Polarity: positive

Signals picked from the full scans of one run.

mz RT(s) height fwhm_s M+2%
171.150 185 6.1e0 5 -
231.170 186 3.3e1 3 -
158.005 186 2.8e1 6 -
155.003 186 1.6e1 3 -
112.963 186 1.0e1 4 -
450.153 186 6.1e0 5 -
130.004 186 1.2e1 3 -
141.960 187 4.8e1 59 -
229.154 187 3.5e1 5 -
143.038 187 9.1e0 5 -
116.070 188 7.1e0 4 -
117.962 188 9.1e0 4 -
158.002 189 2.8e1 4 -
169.980 189 1.3e1 2 -
112.019 190 7.1e0 6 -
102.090 190 1.2e1 5 -
111.019 191 2.8e1 29 -
111.983 191 1.1e1 2 -
143.955 192 6.1e0 6 -
130.002 193 8.1e0 3 -
165.060 194 1.0e1 4 -
102.013 194 1.4e1 4 -
102.095 194 1.1e1 9 -
110.020 194 9.1e0 13 -
166.082 195 6.2e0 4 -
156.960 195 5.4e0 3 -
182.987 196 8.1e0 4 -
158.002 197 2.5e1 5 -
110.016 197 1.5e1 3 -
115.968 197 1.2e1 4 -
111.987 198 1.4e1 5 -
156.965 198 7.7e0 3 -
139.025 198 6.1e0 3 -
186.959 200 2.7e1 15 -
112.961 200 1.2e1 6 -
130.004 202 1.3e1 4 -
115.965 202 1.6e1 10 -
139.031 202 8.1e0 4 -
116.975 202 7.1e0 6 -
156.975 202 7.1e0 7 -
599.160 203 1.6e1 3 -
110.016 203 1.5e1 6 -
743.181 204 8.9e0 5 -
117.936 204 1.1e1 3 -
139.023 204 7.1e0 7 -
112.966 205 1.3e1 10 -
139.991 205 7.7e0 5 -
139.962 205 6.0e0 4 -
158.002 206 2.8e1 11 -
130.967 208 5.4e1 78 -
147.048 208 2.1e1 2 -
111.988 208 1.9e1 7 -
102.089 208 9.1e0 7 -
114.971 210 1.1e1 4 -
100.509 211 1.0e1 9 -
186.955 211 2.6e1 9 -
130.014 211 1.4e1 5 -
130.153 212 1.1e1 4 -
130.007 212 1.2e1 6 -
117.091 213 1.7e1 3 -
241.879 214 7.1e0 3 -
438.184 214 5.6e1 4 -
110.021 214 1.2e1 18 -
263.145 214 5.1e0 5 -
159.964 215 9.1e0 4 -
111.019 216 2.8e1 16 -
436.177 217 5.6e1 11 -
186.958 218 3.0e1 11 -
603.135 218 1.7e1 3 -
102.013 218 1.2e1 3 -
583.486 218 1.0e1 3 -
102.091 218 1.2e1 5 -
143.961 218 7.1e0 4 -
100.505 219 5.2e0 4 -
130.009 219 1.3e1 3 -
171.988 219 8.8e0 4 -
177.055 220 4.8e1 3 -
112.960 220 1.1e1 3 -
126.963 220 9.1e0 3 -
130.967 221 4.9e1 15 -
128.953 221 4.4e1 20 -
158.005 221 2.4e1 10 -
112.014 221 1.5e1 8 -
117.936 221 1.1e1 7 -
100.511 222 7.1e0 4 -
111.022 222 2.6e1 7 -
401.162 223 5.6e1 3 -
186.954 223 3.2e1 5 -
147.047 223 2.4e1 5 -
172.001 223 7.1e0 5 -
437.200 224 2.7e1 2 -
744.196 224 8.1e0 4 -
100.506 224 9.9e0 6 -
128.952 225 4.4e1 17 -
727.214 225 1.4e1 4 -
102.012 225 9.7e0 6 -
157.999 226 2.3e1 3 -
111.983 226 1.6e1 8 -
408.180 227 2.4e1 4 -
102.089 227 1.1e1 7 -
683.076 228 1.9e1 4 -
651.103 228 8.1e0 4 -
607.594 228 5.7e1 4 -
597.142 228 5.6e1 3 -
603.121 228 5.5e1 4 -
1742.429 228 3.9e1 2 -
338.549 229 4.1e1 4 -
318.036 229 2.3e1 4 -
145.934 229 1.1e1 8 -
909.624 229 6.1e0 3 -
585.176 229 3.3e1 4 -
115.966 230 1.2e1 2 -
727.191 231 3.5e1 3 -
407.166 231 1.1e1 5 -
408.177 231 4.1e1 3 -
141.962 231 3.5e1 3 -
158.005 231 2.6e1 9 -
114.971 231 1.6e1 8 -
115.969 232 1.1e1 4 -
155.001 233 7.1e0 5 -
406.166 233 2.6e1 4 -
422.162 233 1.8e1 3 -
341.131 234 1.7e1 4 -
100.507 234 7.1e0 10 -
130.003 236 1.4e1 7 -
102.016 237 1.7e1 4 -
110.016 238 1.2e1 7 -
112.961 238 1.2e1 4 -
787.185 238 1.1e1 3 -
640.265 238 3.2e1 4 -
117.934 238 9.2e0 3 -
171.995 239 1.2e1 4 -
141.958 241 3.8e1 3 -
111.019 242 3.2e1 19 -
158.004 242 3.2e1 11 -
337.053 242 4.7e1 4 -
128.949 242 4.5e1 5 -
209.152 242 3.5e1 4 -
186.958 242 3.1e1 7 -
652.804 243 4.8e1 3 -
111.986 243 1.7e1 5 -
130.007 243 1.4e1 6 -
112.951 243 6.3e0 4 -
416.232 244 1.6e1 3 -
591.613 244 4.4e1 3 -
567.515 244 3.5e1 3 -
669.058 244 1.0e1 3 -
1748.365 245 4.2e1 3 -
1151.278 245 2.7e1 3 -
593.611 245 2.5e1 2 -
549.148 245 1.9e1 4 -
1750.345 245 1.4e1 2 -
112.013 245 7.8e0 4 -
331.048 246 9.1e0 3 -
728.209 246 1.9e1 4 -
100.507 247 7.1e0 3 -
141.959 247 3.8e1 3 -
102.017 247 9.1e0 4 -
114.970 247 7.9e0 4 -
451.115 248 5.3e1 3 -
448.093 248 3.4e1 3 -
151.037 249 3.4e1 3 -
128.954 249 2.8e1 6 -
186.955 249 2.2e1 5 -
1129.310 250 2.6e1 3 -
665.071 250 1.5e1 2 -
549.153 250 1.4e1 3 -
587.127 251 5.5e1 5 -
619.070 251 5.1e1 3 -
592.109 251 3.7e1 3 -
110.019 251 1.4e1 5 -
331.045 251 1.0e1 4 -
591.603 251 1.7e1 4 -
100.513 252 8.1e0 4 -
181.049 252 4.2e1 4 -
159.098 253 2.7e1 3 -
112.017 253 1.4e1 6 -
564.215 253 1.1e1 2 -
311.033 253 6.1e0 3 -
665.242 253 1.1e1 3 -
655.177 254 3.2e1 2 -
694.099 254 7.1e0 4 -
611.150 255 2.2e1 5 -
158.003 255 2.9e1 9 -
182.970 255 1.5e1 5 -
115.969 255 1.2e1 8 -
169.973 255 1.0e1 6 -
110.016 257 9.1e0 4 -
156.971 257 8.4e0 5 -
529.039 258 2.3e1 3 -
593.163 258 1.2e1 5 -
612.164 258 7.1e0 4 -
186.956 259 3.0e1 9 -
130.009 259 1.5e1 11 -
112.961 260 1.2e1 7 -
139.025 260 1.1e1 5 -
111.980 260 1.6e1 11 -
159.963 261 7.1e0 9 -
112.015 261 1.7e1 11 -
110.018 262 1.8e1 7 -
126.953 262 6.6e0 5 -
116.976 262 7.8e0 7 -
115.963 263 1.2e1 5 -
171.992 263 7.5e0 3 -
209.077 263 5.1e0 5 -
179.067 264 5.0e1 3 -
597.174 264 3.8e1 4 -
566.151 264 2.8e1 6 -
158.000 264 2.7e1 6 -
577.153 264 2.2e1 3 -
169.977 264 9.1e0 6 -
813.108 265 1.0e1 4 -
771.214 265 2.6e1 5 -
463.124 266 4.8e1 2 -
841.121 266 4.7e1 2 -
664.054 266 2.0e1 4 -
1464.277 266 1.5e1 3 -
114.969 266 9.1e0 9 -
840.110 266 3.0e1 4 -
801.177 266 2.8e1 4 -
143.047 267 6.1e0 6 -
537.152 267 2.9e1 3 -
235.185 267 1.6e1 6 -
117.936 267 8.1e0 4 -
143.039 268 8.1e0 4 -
128.954 269 4.6e1 22 -
579.166 269 3.2e1 8 -
611.149 269 2.4e1 7 -
102.092 269 9.1e0 7 -
736.742 269 2.5e1 3 -
102.012 269 1.4e1 5 -
154.994 270 1.3e1 5 -
145.926 270 9.1e0 8 -
139.990 270 7.1e0 10 -
100.510 270 1.1e1 14 -
783.211 270 7.1e0 4 -
801.218 271 2.7e1 3 -
115.968 271 1.5e1 8 -
110.016 271 1.3e1 5 -
130.003 272 1.4e1 2 -
682.140 272 3.6e1 4 -
565.155 272 2.5e1 7 -
158.004 273 3.4e1 5 -
102.013 274 1.6e1 7 -
130.965 275 4.4e1 8 -
596.160 275 2.3e1 4 -
236.942 275 7.1e0 9 -
130.007 276 1.4e1 7 -
112.016 276 1.7e1 8 -
155.000 276 1.1e1 5 -
186.956 278 3.5e1 8 -
110.020 278 1.7e1 5 -
128.952 279 4.1e1 4 -
111.985 279 1.6e1 3 -
669.152 280 4.8e1 3 -
342.141 280 3.1e1 4 -
145.931 280 9.1e0 5 -
137.060 280 4.5e1 5 -
186.959 281 3.1e1 8 -
787.204 281 5.0e1 3 -
313.134 281 1.9e1 5 -
171.995 281 1.1e1 9 -
142.962 281 1.0e1 5 -
169.981 282 1.1e1 13 -
126.959 283 6.5e0 6 -
577.151 284 4.3e1 11 -
117.964 284 7.1e0 10 -
110.017 284 1.4e1 10 -
112.952 285 1.1e1 4 -
655.185 285 3.0e1 4 -
115.967 285 1.5e1 5 -
171.999 285 1.0e1 4 -
116.974 286 8.1e0 6 -
112.015 286 2.6e1 4 -
186.960 287 3.5e1 3 -
102.014 287 1.8e1 6 -
143.959 287 1.4e1 4 -
787.194 287 8.1e0 6 -
145.931 287 1.4e1 6 -
177.052 287 9.9e0 4 -
100.505 288 7.1e0 4 -
241.890 288 7.1e0 3 -
677.198 289 2.1e1 3 -
159.964 289 1.3e1 3 -
156.970 289 1.2e1 5 -
130.008 289 1.1e1 5 -
111.983 289 1.7e1 2 -
128.951 290 5.4e1 9 -
112.020 290 2.1e1 4 -
131.975 290 5.2e0 5 -
595.161 290 4.8e1 17 -
207.066 290 8.1e0 2 -
833.206 291 1.8e1 3 -
182.984 291 1.5e1 3 -
114.976 291 1.2e1 4 -
855.132 292 4.1e1 4 -
596.173 292 1.7e1 4 -
841.152 292 7.1e0 3 -
806.962 292 7.1e0 3 -
165.055 292 1.6e1 3 -
112.956 293 1.2e1 5 -
871.134 293 8.1e0 3 -
139.989 293 7.1e0 3 -
182.962 293 7.1e0 6 -
797.647 293 2.3e1 4 -
649.075 294 2.3e1 3 -
824.615 294 1.5e1 4 -
819.195 294 1.1e1 4 -
178.064 294 6.5e0 4 -
385.130 295 5.3e1 3 -
139.027 295 9.1e0 4 -
111.518 296 7.1e0 9 -
111.967 296 5.1e0 5 -
111.987 297 1.7e1 2 -
139.982 297 8.1e0 5 -
102.016 298 2.0e1 4 -
225.073 298 1.6e1 2 -
182.974 298 8.5e0 5 -
515.154 298 5.3e1 3 -
141.960 298 5.3e1 56 -
158.004 298 2.8e1 9 -
112.962 298 1.1e1 6 -
137.971 298 8.1e0 5 -
579.169 299 2.3e1 4 -
130.006 299 1.4e1 7 -
110.017 299 1.3e1 6 -
143.039 300 1.2e1 7 -
186.960 301 3.2e1 11 -
112.015 301 1.7e1 7 -
145.936 302 1.5e1 5 -
102.086 302 7.4e0 7 -
595.166 302 4.1e1 3 -
102.012 302 1.3e1 7 -
130.010 303 1.7e1 12 -
111.985 303 2.0e1 3 -
154.989 304 1.6e1 3 -
141.961 304 4.8e1 15 -
186.954 304 3.6e1 15 -
100.507 304 8.1e0 4 -
589.192 305 2.4e1 3 -
114.973 307 1.5e1 9 -
112.017 308 2.4e1 16 -
102.018 308 1.3e1 5 -
100.508 308 1.0e1 13 -
142.973 308 5.4e0 5 -
128.952 309 4.9e1 11 -
551.160 309 1.7e1 4 -
169.971 309 1.4e1 4 -
110.021 309 1.3e1 5 -
803.190 310 1.7e1 3 -
117.935 310 6.1e0 5 -
130.967 311 5.6e1 81 -
799.160 312 2.2e1 5 -
112.963 313 1.3e1 7 -
171.995 313 9.1e0 3 -
601.164 313 9.1e0 4 -
656.182 313 7.1e0 4 -
145.931 314 1.9e1 6 -
128.954 314 5.0e1 10 -
111.983 314 2.4e1 7 -
111.019 315 4.1e1 15 -
105.034 315 2.5e1 3 -
102.013 316 1.6e1 4 -
114.976 316 1.1e1 7 -
452.011 316 8.1e0 6 -
843.131 317 1.2e1 3 -
1040.151 318 3.1e1 4 -
1041.172 318 2.3e1 2 -
592.049 319 4.6e1 4 -
605.074 319 8.1e0 4 -
115.965 320 1.8e1 11 -
845.201 321 2.8e1 3 -
117.951 321 1.0e1 2 -
801.212 321 9.4e0 7 -
184.970 321 7.4e0 6 -
191.143 322 4.7e1 3 -
133.102 322 3.0e1 2 -
126.962 322 5.1e0 4 -
112.014 323 2.3e1 8 -
112.957 323 1.3e1 7 -
143.965 323 1.1e1 7 -
117.933 323 7.2e0 4 -
130.006 324 1.3e1 5 -
100.505 324 1.0e1 6 -
130.967 324 5.5e1 24 -
102.090 325 8.3e0 7 -
110.018 326 1.8e1 6 -
100.507 326 1.2e1 3 -
128.950 326 5.0e1 9 -
141.961 327 4.9e1 9 -
182.981 327 1.7e1 3 -
720.199 328 1.7e1 4 -
156.960 329 9.1e0 4 -
143.956 329 7.8e0 6 -
154.996 330 2.2e1 5 -
117.933 330 8.1e0 4 -
744.214 330 4.8e1 4 -
186.957 330 3.9e1 10 -
154.992 330 1.8e1 3 -
833.224 331 3.2e1 4 -
